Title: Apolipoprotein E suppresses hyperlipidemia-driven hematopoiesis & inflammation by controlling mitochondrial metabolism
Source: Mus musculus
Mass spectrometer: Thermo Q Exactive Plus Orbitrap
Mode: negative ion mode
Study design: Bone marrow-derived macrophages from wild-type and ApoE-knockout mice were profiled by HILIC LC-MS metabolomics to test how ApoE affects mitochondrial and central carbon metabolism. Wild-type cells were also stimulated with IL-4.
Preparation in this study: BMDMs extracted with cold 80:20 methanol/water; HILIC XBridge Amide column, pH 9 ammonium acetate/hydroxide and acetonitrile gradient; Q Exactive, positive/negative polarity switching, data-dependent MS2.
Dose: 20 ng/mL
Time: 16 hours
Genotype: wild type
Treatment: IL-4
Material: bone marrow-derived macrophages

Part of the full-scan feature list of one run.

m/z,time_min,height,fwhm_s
187.098,9.36,1.2e6,6
91.030,9.36,2.9e5,23
129.056,9.36,2.8e5,49
468.995,9.38,8.8e5,171
140.992,9.38,3.5e5,33
88.564,9.38,2.3e5,42
223.009,9.41,1.2e6,173
387.001,9.41,1.1e6,163
142.023,9.41,1.1e6,20
879.554,9.41,9.2e5,42
70.339,9.41,7.7e5,46
79.452,9.41,6.9e5,41
799.053,9.41,6.2e5,44
61.340,9.41,3.1e5,63
117.260,9.41,2.7e5,106
70.452,9.41,2.0e5,37
68.014,9.41,1.7e5,15
140.995,9.44,5.0e5,41
223.058,9.44,2.5e5,57
305.088,9.44,1.9e5,23
62.187,9.44,1.3e5,33
79.564,9.44,9.2e4,8
241.012,9.47,9.7e5,8
715.545,9.47,9.2e5,50
472.038,9.47,4.9e5,76
76.258,9.47,4.8e5,173
96.758,9.47,4.3e5,171
223.109,9.47,4.1e5,21
744.522,9.47,4.1e5,31
323.016,9.47,3.7e5,7
223.148,9.47,3.2e5,16
387.229,9.47,2.6e5,52
88.563,9.47,2.0e5,52
137.761,9.47,1.5e5,26
387.047,9.49,9.4e5,60
305.047,9.49,5.3e5,173
304.823,9.49,4.4e5,55
305.165,9.49,3.5e5,24
386.740,9.49,3.4e5,68
386.987,9.49,2.8e5,26
420.941,9.49,1.9e5,13
121.040,9.49,1.5e5,16
390.035,9.52,5.0e5,55
703.521,9.52,2.1e5,10
636.047,9.55,3.8e5,55
469.074,9.55,2.8e5,20
468.648,9.55,2.5e5,39
304.962,9.55,2.3e5,46
469.308,9.55,1.8e5,28
134.048,9.55,1.8e5,18
167.021,9.57,9.5e5,8
141.031,9.57,5.5e5,36
82.003,9.57,4.8e5,16
141.367,9.57,3.8e5,46
140.981,9.57,3.2e5,42
222.983,9.57,3.1e5,119
140.252,9.57,2.1e5,68
827.026,9.57,2.0e5,16
120.017,9.57,2.0e5,11
222.677,9.60,4.6e5,23
140.673,9.60,4.5e5,41
386.993,9.60,4.2e5,46
211.083,9.63,4.7e5,11
308.031,9.63,4.3e5,91
283.980,9.63,1.7e5,13
141.802,9.66,5.4e5,29
650.016,9.66,4.8e5,39
143.992,9.66,1.8e5,10
141.788,9.66,1.8e5,20
181.072,9.66,1.8e5,13
158.911,9.68,1.9e5,16
226.028,9.68,1.9e5,13
141.143,9.68,1.7e5,10
468.758,9.68,1.5e5,15
173.082,9.71,8.6e5,8
223.035,9.71,5.6e5,124
195.064,9.71,3.5e5,7
165.971,9.71,2.1e5,8
140.611,9.71,1.9e5,24
63.962,9.74,3.9e5,13
846.042,9.74,3.7e5,21
387.318,9.74,2.0e5,24
97.026,9.74,1.8e5,8
812.063,9.74,1.7e5,8
110.008,9.74,1.5e5,13
141.037,9.77,1.2e6,67
682.039,9.77,8.2e5,15
145.965,9.77,3.9e5,13
232.979,9.77,2.0e5,21
622.085,9.79,1.2e6,16
731.017,9.79,1.1e6,54
223.367,9.79,8.8e5,41
305.579,9.79,7.9e5,44
764.042,9.79,7.4e5,15
450.067,9.79,6.3e5,8
82.003,9.79,6.0e5,29
145.999,9.79,5.1e5,15
390.046,9.79,5.0e5,7
300.014,9.79,4.1e5,8
826.073,9.79,4.0e5,16
